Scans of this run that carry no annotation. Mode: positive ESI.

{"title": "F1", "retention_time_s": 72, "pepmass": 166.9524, "m_z": [123.017,146.966,136.027,135.841,163.941,121.051], "I": [100,38,33,26,19,8]}

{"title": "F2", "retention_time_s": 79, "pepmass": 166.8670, "m_z": [123.101,146.958,119.084,122.115,125.115,138.079,124.017], "I": [100,39,26,23,12,11,5]}

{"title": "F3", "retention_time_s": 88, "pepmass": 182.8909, "m_z": [163.043,152.983,164.994,123.144,121.044,141.977,137.051], "I": [100,14,9,7,7,5,5]}

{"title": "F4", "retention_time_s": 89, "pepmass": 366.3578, "m_z": [348.130,258.988,231.051,349.106,330.051,152.990,259.996,288.056,111.019,189.044], "I": [100,50,19,19,12,9,7,6,5,4]}

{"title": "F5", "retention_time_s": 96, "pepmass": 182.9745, "m_z": [163.015,165.065,123.056,169.991,121.086,124.939,119.092,139.005,154.115,139.865,135.073,141.909,145.081,159.896,147.053], "I": [100,31,29,14,14,11,10,10,7,7,6,5,5,5,4]}

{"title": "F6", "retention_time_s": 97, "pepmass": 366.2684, "m_z": [348.126,258.968,231.007,330.063,153.002,349.136,288.058,188.997,260.018,348.881], "I": [100,57,15,15,14,10,8,7,7,6]}

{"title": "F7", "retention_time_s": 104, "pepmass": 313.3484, "m_z": [257.286,123.075,293.172,295.067,294.103,239.120,290.987,137.147,103.069,163.120,209.085,294.365,296.329,218.928,286.304,269.765,152.945,222.239], "I": [100,88,80,68,61,54,52,50,46,45,42,36,36,33,32,32,32,31]}

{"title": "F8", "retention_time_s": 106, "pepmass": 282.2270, "m_z": [265.145,247.179,263.195,180.015,245.223,205.061,149.137,249.092,135.092,137.065,262.154,165.060,248.225,151.150,266.199,264.014,177.117,152.979], "I": [100,91,73,59,34,29,23,19,18,17,16,15,15,15,14,14,13,13]}

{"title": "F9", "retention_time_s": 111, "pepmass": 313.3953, "m_z": [293.990,123.129,285.162,298.886,296.203,276.045,297.928,137.029,179.025,299.992,257.164,295.001,121.088,242.303,159.022,270.981,302.028,294.766], "I": [100,89,69,68,66,61,61,58,57,56,53,48,46,43,42,39,39,39]}

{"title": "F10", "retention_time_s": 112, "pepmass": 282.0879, "m_z": [180.026,247.224,265.270,263.149,249.032,149.161,137.033,109.112,248.208,263.945,266.151,147.086,205.123,163.104,261.929,246.135,211.040,271.022], "I": [100,93,71,61,33,30,29,20,20,19,18,17,17,17,17,16,15,15]}

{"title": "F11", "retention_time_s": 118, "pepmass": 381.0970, "m_z": [345.159,363.126,346.227,171.133,199.090,364.155,334.106,264.164,199.999,218.960,295.166,271.184,163.123,246.110,253.136,320.019,309.156,361.149], "I": [100,85,19,17,15,14,14,8,7,6,6,6,5,5,5,5,5,5]}

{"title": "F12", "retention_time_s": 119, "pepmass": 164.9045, "m_z": [135.132,121.147,134.053,152.995,123.059,153.151], "I": [100,45,35,32,31,11]}

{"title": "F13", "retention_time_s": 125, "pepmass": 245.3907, "m_z": [120.060,217.107,227.038,185.171,200.054,123.113,189.094,211.953,197.928,102.114,130.990,212.867,187.178,144.991,227.932,160.965,215.991,233.897], "I": [100,71,31,25,25,21,19,18,17,17,17,16,15,15,14,14,13,13]}

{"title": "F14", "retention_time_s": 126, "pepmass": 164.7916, "m_z": [117.122,152.948,145.127,135.960,121.115,122.834,162.907,135.121,117.958,146.955,134.927,147.941], "I": [100,97,92,53,51,47,38,27,25,12,11,9]}

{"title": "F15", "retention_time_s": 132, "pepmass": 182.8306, "m_z": [163.043,141.987,153.130,163.955,123.022,147.147,117.099,138.971,125.036,130.012,164.914,165.075,110.928,119.022,136.960], "I": [100,18,11,9,8,8,7,7,6,6,5,5,4,4,4]}

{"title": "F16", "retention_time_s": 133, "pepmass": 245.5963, "m_z": [120.064,217.098,184.036,227.124,175.108,109.002,227.864,234.210,161.030,203.834,171.082,119.116,189.057,185.066,209.088,153.015,169.988,201.159], "I": [100,80,50,39,34,27,24,18,17,16,14,13,13,13,13,11,10,9]}

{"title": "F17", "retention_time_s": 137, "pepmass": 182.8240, "m_z": [163.073,165.081,141.890,159.909,123.027,125.026,163.928,164.171,133.075,139.086,107.053], "I": [100,23,19,13,12,9,7,7,7,6,6]}

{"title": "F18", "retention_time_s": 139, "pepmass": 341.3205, "m_z": [281.047,282.266,312.088,323.069,322.110,265.143,324.131,177.118,267.241,317.962,236.084,253.085,294.000,303.866,313.082,284.288,313.829,247.053], "I": [100,94,69,69,68,50,48,41,40,34,34,33,33,32,29,28,27,27]}

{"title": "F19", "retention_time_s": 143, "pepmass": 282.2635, "m_z": [247.228,265.206,263.082,179.993,249.031,204.972,149.096,177.084,264.326,191.137,111.077,221.077,266.179,135.166,137.128,181.086,245.147,248.136], "I": [100,88,52,44,27,21,19,18,13,13,12,12,12,11,11,11,11,11]}

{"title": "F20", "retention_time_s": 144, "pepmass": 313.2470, "m_z": [294.002,167.149,123.075,139.022,109.058,257.221,219.161,296.111,311.103,293.207,279.959,295.069,215.088,286.930,290.243,266.149,127.015,293.018], "I": [100,98,97,96,83,83,78,74,69,67,62,59,59,54,52,52,52,50]}

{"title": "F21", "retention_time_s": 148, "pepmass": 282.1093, "m_z": [247.209,180.060,265.185,263.197,262.126,181.056,248.981,149.047,177.059,245.204,205.053,264.157,236.204,184.153,265.993,182.035,135.085,248.173], "I": [100,91,81,78,34,27,26,25,24,24,22,21,19,19,18,18,17,17]}

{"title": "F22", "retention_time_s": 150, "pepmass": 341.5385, "m_z": [325.092,286.180,312.149,285.110,322.130,307.103,323.110,309.038,328.049,294.784,305.034,281.143,306.116,300.023,157.108,278.083,282.162,324.075], "I": [100,57,56,50,49,49,46,36,35,34,33,31,29,27,27,26,24,24]}

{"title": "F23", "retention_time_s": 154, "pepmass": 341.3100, "m_z": [322.168,281.980,323.165,312.108,282.265,305.008,297.036,314.868,209.044,337.720,324.105,270.272,280.909,307.066,313.110,325.147,294.133,285.086], "I": [100,58,49,47,41,37,32,32,29,29,27,27,27,26,26,25,22,22]}

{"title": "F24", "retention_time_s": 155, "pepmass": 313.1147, "m_z": [137.081,294.037,293.099,109.060,172.976,277.150,296.056,135.064,257.079,254.011,123.164,297.122,294.285,219.174,255.040,187.240,267.054,239.133], "I": [100,86,85,83,82,81,77,73,65,59,55,54,49,48,47,47,43,38]}

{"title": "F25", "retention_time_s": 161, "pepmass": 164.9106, "m_z": [117.049,160.890,146.897,135.055,145.958,162.959,117.960,124.020,144.958], "I": [100,80,35,27,12,10,9,8,6]}

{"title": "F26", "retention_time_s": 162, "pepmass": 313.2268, "m_z": [257.171,275.997,109.118,172.214,295.196,296.095,265.020,165.121,265.970,293.009,294.128,123.091,235.240,299.928,223.056,251.774,297.886,125.068], "I": [100,91,91,89,78,74,71,45,45,45,44,43,42,40,39,38,37,34]}

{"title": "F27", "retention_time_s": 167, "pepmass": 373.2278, "m_z": [225.154,253.099,345.133,355.154,327.133,265.141,226.179,228.165,346.128,179.157,207.195,254.076,249.105,356.198,309.135,181.204,353.084,328.112], "I": [100,91,44,37,24,18,15,14,11,8,8,8,6,5,5,4,4,4]}

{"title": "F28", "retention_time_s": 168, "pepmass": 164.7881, "m_z": [117.112,153.053,135.044,103.017,122.115,144.938,107.021,122.959], "I": [100,85,49,47,42,35,27,20]}

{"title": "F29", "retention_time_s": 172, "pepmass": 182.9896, "m_z": [163.052,165.062,163.986,136.986,159.894,124.987,171.928,119.147,123.135,122.919,139.103,135.168,110.953], "I": [100,24,23,12,9,8,8,7,7,7,6,6,4]}

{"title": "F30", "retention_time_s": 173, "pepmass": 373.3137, "m_z": [327.150,345.178,355.089,265.094,253.094,225.110,328.115,346.123,356.173,246.100,228.054,254.146,266.073,309.141,179.098], "I": [100,76,70,26,24,24,16,14,11,10,7,6,5,4,4]}

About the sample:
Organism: Fungi
Mass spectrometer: amaZon X
Preparation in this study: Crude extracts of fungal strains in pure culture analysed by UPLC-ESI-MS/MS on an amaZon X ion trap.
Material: crude extract of pure fungal culture
Setting: root endosphere isolate
Method: UPLC-ESI-MS/MS, amaZon X
Project: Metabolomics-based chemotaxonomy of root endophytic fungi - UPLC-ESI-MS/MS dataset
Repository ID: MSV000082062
